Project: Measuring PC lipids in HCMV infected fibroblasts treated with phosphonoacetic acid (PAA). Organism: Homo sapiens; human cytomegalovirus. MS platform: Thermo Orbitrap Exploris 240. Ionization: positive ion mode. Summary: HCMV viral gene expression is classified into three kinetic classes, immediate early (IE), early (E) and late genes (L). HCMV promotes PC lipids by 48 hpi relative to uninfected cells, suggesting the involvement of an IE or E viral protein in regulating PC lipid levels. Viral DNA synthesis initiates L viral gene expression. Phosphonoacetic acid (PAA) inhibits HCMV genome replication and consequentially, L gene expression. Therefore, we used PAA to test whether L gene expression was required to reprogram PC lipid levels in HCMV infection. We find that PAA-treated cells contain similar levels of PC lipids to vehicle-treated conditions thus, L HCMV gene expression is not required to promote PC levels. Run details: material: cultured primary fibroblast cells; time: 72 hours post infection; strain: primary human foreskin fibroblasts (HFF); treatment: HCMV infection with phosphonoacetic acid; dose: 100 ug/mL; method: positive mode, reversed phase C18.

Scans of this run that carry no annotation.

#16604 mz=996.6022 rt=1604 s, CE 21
105.0699 : 13%
123.0077 : 6%
133.0860 : 17%
226.2252 : 6%
250.7763 : 5%
329.1908 : 17%
542.1435 : 6%
543.2258 : 6%
577.6252 : 6%
988.7130 : 6%
996.6036 : 100%

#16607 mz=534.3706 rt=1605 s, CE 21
60.0808 : 70%
91.0090 : 10%
136.9922 : 10%
265.7301 : 11%
286.9490 : 10%
376.1650 : 10%
385.0647 : 10%
534.3713 : 100%

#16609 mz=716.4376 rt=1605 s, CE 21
89.0599 : 53%
93.9282 : 20%
133.0863 : 30%
220.0043 : 21%
597.1253 : 19%
716.4349 : 100%

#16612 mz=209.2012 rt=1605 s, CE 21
149.0233 : 3%
209.2011 : 100%

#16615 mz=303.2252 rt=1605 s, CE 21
97.9731 : 11%
102.1276 : 100%
159.9053 : 11%
237.1338 : 18%
279.8919 : 12%
301.1128 : 11%

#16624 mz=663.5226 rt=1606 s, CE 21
122.9170 : 18%
203.0858 : 100%
212.8899 : 17%
241.8253 : 18%
244.0117 : 17%
256.8800 : 17%
495.2661 : 81%
551.3276 : 96%
607.3897 : 58%

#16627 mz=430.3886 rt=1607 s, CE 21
64.9775 : 7%
69.9699 : 4%
98.9841 : 5%
132.8310 : 4%
158.9640 : 49%
170.8107 : 5%
210.9509 : 5%
311.2944 : 49%
315.9371 : 4%
336.8663 : 5%
360.0278 : 7%
430.3889 : 100%

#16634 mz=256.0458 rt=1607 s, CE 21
194.0092 : 61%
256.0457 : 100%

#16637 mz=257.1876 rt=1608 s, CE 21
203.0851 : 11%
257.1880 : 100%

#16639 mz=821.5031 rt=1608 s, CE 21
105.0700 : 31%
121.0003 : 12%
133.0858 : 16%
136.0736 : 10%
185.8020 : 12%
234.7485 : 12%
260.2446 : 12%
396.7141 : 14%
426.4841 : 13%
468.7686 : 13%
526.6273 : 13%
628.9129 : 12%
645.2538 : 13%
721.2306 : 14%
821.4998 : 100%

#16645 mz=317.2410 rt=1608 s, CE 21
75.8827 : 15%
102.1277 : 100%
109.9056 : 14%
143.9492 : 14%
277.7738 : 13%
287.3142 : 16%

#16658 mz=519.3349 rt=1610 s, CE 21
233.7612 : 31%
323.8537 : 29%
519.3366 : 100%

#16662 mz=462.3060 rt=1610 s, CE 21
60.0808 : 100%
79.0144 : 17%
87.0042 : 18%
98.1317 : 17%
198.2145 : 15%
259.1359 : 17%
269.2422 : 15%
310.1089 : 14%
330.0861 : 17%
341.3325 : 16%
462.3093 : 46%

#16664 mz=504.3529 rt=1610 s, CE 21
95.8610 : 12%
102.1277 : 100%
213.9036 : 13%
237.7744 : 12%

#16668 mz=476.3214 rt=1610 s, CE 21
74.0965 : 100%
158.9641 : 75%
308.1131 : 29%
363.1712 : 50%
364.1765 : 94%
402.3966 : 23%
420.2386 : 42%
448.6889 : 29%

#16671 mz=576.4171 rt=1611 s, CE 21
72.9315 : 2%
88.1121 : 3%
102.1276 : 100%
107.0037 : 2%
148.1152 : 2%
150.1568 : 2%
175.0315 : 2%
189.0101 : 2%
248.2092 : 2%
257.1662 : 2%
312.8080 : 2%
556.8578 : 2%
576.4166 : 27%

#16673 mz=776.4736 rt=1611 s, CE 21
82.9448 : 8%
87.9253 : 8%
89.0598 : 19%
98.0542 : 7%
105.0701 : 22%
107.8902 : 9%
133.0860 : 25%
306.9547 : 9%
492.0597 : 8%
551.3221 : 13%
612.0992 : 7%
776.4753 : 100%

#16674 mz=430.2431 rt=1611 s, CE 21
64.9774 : 10%
98.8931 : 7%
98.9841 : 7%
158.9640 : 85%
287.3327 : 6%
311.2944 : 100%
360.0292 : 8%
430.2419 : 55%

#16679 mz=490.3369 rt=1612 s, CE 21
57.9431 : 32%
88.1123 : 91%
100.1120 : 100%
118.8760 : 32%
123.0035 : 34%
126.8929 : 31%
158.9646 : 32%
221.1113 : 38%
246.0824 : 34%

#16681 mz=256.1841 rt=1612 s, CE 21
194.0092 : 7%
256.1844 : 100%

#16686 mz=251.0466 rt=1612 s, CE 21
131.8977 : 1%
175.9291 : 1%
195.1017 : 3%
251.0467 : 100%

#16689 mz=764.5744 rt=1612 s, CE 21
97.0615 : 6%
102.1277 : 100%
143.9917 : 6%
158.9647 : 9%
536.9371 : 7%
727.8702 : 7%
764.5718 : 23%

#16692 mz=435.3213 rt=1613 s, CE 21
53.6888 : 79%
60.7722 : 93%
90.3140 : 84%
94.1703 : 96%
126.6666 : 82%
137.0574 : 88%
137.3853 : 100%
165.5533 : 91%
376.5507 : 89%
413.6509 : 88%

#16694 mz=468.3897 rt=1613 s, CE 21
57.0865 : 16%
89.0599 : 47%
133.0857 : 23%
185.2199 : 18%
219.1233 : 22%
247.2961 : 19%
283.1748 : 51%
468.3896 : 100%

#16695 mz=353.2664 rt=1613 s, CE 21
66.0139 : 4%
80.9480 : 12%
126.1451 : 4%
235.9228 : 4%
353.2667 : 100%

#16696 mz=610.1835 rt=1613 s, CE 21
107.9961 : 9%
148.8216 : 9%
156.9072 : 10%
203.0863 : 56%
233.7525 : 12%
281.0507 : 15%
284.1361 : 12%
285.0087 : 12%
355.0703 : 89%
418.6975 : 12%
537.4519 : 10%
610.1830 : 100%

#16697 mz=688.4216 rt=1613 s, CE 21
80.9479 : 24%
89.0598 : 42%
105.0698 : 55%
202.0898 : 37%
463.2685 : 51%
674.9761 : 24%
688.4197 : 100%

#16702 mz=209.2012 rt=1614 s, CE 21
149.0233 : 3%
167.0342 : 1%
203.0851 : 2%
209.2011 : 100%

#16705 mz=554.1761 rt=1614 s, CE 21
63.0462 : 89%
133.0862 : 97%
406.2621 : 95%
413.2438 : 100%
428.4241 : 99%

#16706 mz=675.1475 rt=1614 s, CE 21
191.8629 : 5%
224.0208 : 10%
524.1370 : 7%
657.1382 : 6%
675.1470 : 100%

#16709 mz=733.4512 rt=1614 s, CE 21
184.0740 : 88%
227.8332 : 51%
253.2184 : 50%
685.0148 : 46%
705.1134 : 45%
733.4480 : 100%

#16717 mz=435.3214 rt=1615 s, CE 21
52.0112 : 76%
60.0810 : 84%
70.0843 : 89%
121.8786 : 81%
123.9519 : 78%
133.0572 : 88%
144.0292 : 72%
164.9201 : 100%
313.0811 : 96%
384.7541 : 82%
393.9539 : 85%

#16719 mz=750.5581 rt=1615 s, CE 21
88.1121 : 100%
131.0983 : 11%
150.9300 : 13%
162.0794 : 10%
195.7829 : 11%
268.9817 : 10%
294.2865 : 10%
328.8438 : 13%
702.7705 : 10%
750.5602 : 48%

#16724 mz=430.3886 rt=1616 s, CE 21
60.0808 : 9%
64.9774 : 9%
94.9179 : 7%
98.9840 : 8%
158.9640 : 100%
226.8638 : 7%
228.1191 : 7%
311.2944 : 56%
360.0280 : 17%
430.3883 : 96%

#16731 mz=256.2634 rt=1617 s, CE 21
88.0757 : 1%
256.2632 : 100%

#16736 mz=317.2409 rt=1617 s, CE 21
99.9536 : 13%
102.1277 : 100%
166.9584 : 14%
299.1632 : 16%

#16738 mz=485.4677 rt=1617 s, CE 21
102.1277 : 100%
192.1855 : 25%
398.2886 : 22%
458.9768 : 21%
471.8073 : 27%

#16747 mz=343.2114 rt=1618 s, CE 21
139.0029 : 75%
186.8407 : 73%
202.0896 : 100%
288.1068 : 81%

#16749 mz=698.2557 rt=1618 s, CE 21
106.0781 : 17%
149.0449 : 33%
158.9638 : 31%
221.0848 : 44%
225.0438 : 22%
239.0935 : 21%
270.2791 : 15%
281.0512 : 19%
295.1032 : 22%
299.0616 : 22%
369.1212 : 18%
583.4184 : 20%
639.9147 : 15%
698.2539 : 100%

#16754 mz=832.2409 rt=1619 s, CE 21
158.9642 : 7%
161.1776 : 7%
172.9104 : 5%
221.0845 : 15%
262.3228 : 6%
281.0512 : 11%
287.2325 : 6%
295.1430 : 6%
296.1932 : 6%
299.0610 : 29%
355.0697 : 61%
359.0294 : 11%
415.0352 : 9%
429.0883 : 8%
605.7900 : 7%
647.8611 : 8%
832.2388 : 100%

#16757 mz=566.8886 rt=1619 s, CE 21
73.9825 : 72%
88.1123 : 100%
102.1280 : 71%
172.2004 : 85%
229.8304 : 67%
431.4668 : 76%
484.9417 : 65%
543.0540 : 65%

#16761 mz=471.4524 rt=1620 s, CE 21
54.0748 : 29%
88.1121 : 100%
167.1202 : 34%
273.8759 : 32%
349.7652 : 29%
413.2632 : 30%
471.4512 : 63%

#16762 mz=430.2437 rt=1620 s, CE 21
61.0244 : 6%
105.1127 : 7%
158.9640 : 80%
169.8132 : 7%
203.0859 : 31%
243.8812 : 6%
311.2950 : 15%
360.0294 : 9%
377.0714 : 8%
430.2430 : 100%

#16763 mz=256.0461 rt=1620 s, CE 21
256.0461 : 1%
256.1844 : 6%
256.2632 : 100%

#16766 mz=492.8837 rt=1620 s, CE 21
85.0982 : 1%
85.1012 : 5%
102.1277 : 100%
103.1311 : 4%
123.0707 : 1%
149.0230 : 1%
158.9642 : 3%
218.7536 : 1%
274.1039 : 1%
492.8826 : 1%

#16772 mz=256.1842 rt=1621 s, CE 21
256.0461 : 1%
256.1844 : 6%
256.2632 : 100%

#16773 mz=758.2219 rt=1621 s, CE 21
134.9132 : 2%
149.0450 : 11%
167.0558 : 3%
177.9740 : 2%
184.0735 : 4%
221.0841 : 12%
225.0432 : 5%
239.0952 : 9%
281.0507 : 17%
285.2309 : 3%
299.0617 : 29%
341.0179 : 7%
355.0712 : 11%
359.0285 : 15%
362.3237 : 3%
415.0363 : 12%
429.0894 : 9%
503.1065 : 10%
507.1347 : 2%
656.2283 : 2%
713.1598 : 3%
758.2216 : 100%

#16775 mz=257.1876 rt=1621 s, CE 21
256.2635 : 5%
257.1881 : 5%
257.2667 : 100%

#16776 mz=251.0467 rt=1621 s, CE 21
85.9654 : 4%
98.9842 : 7%
160.1556 : 5%
223.0755 : 8%
251.0468 : 100%

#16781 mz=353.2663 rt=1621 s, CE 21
70.0646 : 2%
80.9479 : 8%
158.9635 : 3%
353.2662 : 100%

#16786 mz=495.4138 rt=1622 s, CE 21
102.1274 : 100%
103.1310 : 70%
126.8878 : 42%
154.9999 : 48%
451.8586 : 48%
